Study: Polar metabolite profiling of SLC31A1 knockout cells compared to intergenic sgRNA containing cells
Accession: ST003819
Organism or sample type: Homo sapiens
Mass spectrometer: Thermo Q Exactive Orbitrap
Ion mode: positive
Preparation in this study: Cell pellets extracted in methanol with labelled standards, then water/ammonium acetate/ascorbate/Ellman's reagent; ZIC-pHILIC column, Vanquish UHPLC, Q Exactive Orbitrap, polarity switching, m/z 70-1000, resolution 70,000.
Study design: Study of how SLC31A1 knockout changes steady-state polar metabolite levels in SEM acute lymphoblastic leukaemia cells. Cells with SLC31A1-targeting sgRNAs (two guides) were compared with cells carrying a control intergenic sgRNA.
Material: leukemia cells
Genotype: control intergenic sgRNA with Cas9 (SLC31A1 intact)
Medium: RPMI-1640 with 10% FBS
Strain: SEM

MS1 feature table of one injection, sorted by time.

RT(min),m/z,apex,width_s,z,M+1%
2.19,166.159,4.2e5,6,-,-
2.19,233.124,3.8e5,9,-,-
2.19,156.081,2.8e5,9,-,-
2.19,237.159,2.7e5,10,-,-
2.19,208.133,2.7e5,9,-,-
2.19,200.128,2.3e5,10,-,-
2.19,296.233,2.2e5,8,-,-
2.19,319.117,1.9e5,6,-,-
2.19,149.132,1.8e5,12,-,-
2.21,516.008,6.6e5,9,1,29
2.21,400.243,4.7e5,20,-,-
2.21,87.399,3.7e5,8,-,-
2.21,152.107,3.3e5,19,-,-
2.21,263.081,2.7e5,21,-,-
2.21,253.104,2.2e5,12,-,-
2.21,430.214,2.2e5,13,-,-
2.21,450.269,1.8e5,6,-,-
2.21,205.086,1.8e5,21,-,-
2.21,351.216,1.5e5,7,-,-
2.21,262.143,1.4e5,13,-,-
2.23,193.133,5.2e5,131,-,-
2.23,196.097,4.3e5,8,-,-
2.23,389.188,3.7e5,10,-,-
2.23,312.994,3.6e5,6,-,-
2.23,151.086,3.5e5,9,-,-
2.23,204.021,3.0e5,5,-,-
2.23,485.083,2.9e5,5,-,-
2.23,240.159,2.5e5,6,-,-
2.23,185.117,2.1e5,10,-,-
2.23,143.107,1.8e5,6,-,-
2.23,317.156,1.7e5,9,-,-
2.23,285.130,1.7e5,10,-,-
2.23,281.149,1.6e5,5,-,-
2.23,441.181,1.5e5,5,-,-
2.25,256.175,7.7e5,5,-,-
2.25,451.062,6.3e5,8,-,-
2.25,313.967,5.5e5,7,-,-
2.25,326.243,4.5e5,8,-,-
2.25,262.151,4.4e5,6,-,-
2.25,325.136,4.2e5,8,-,-
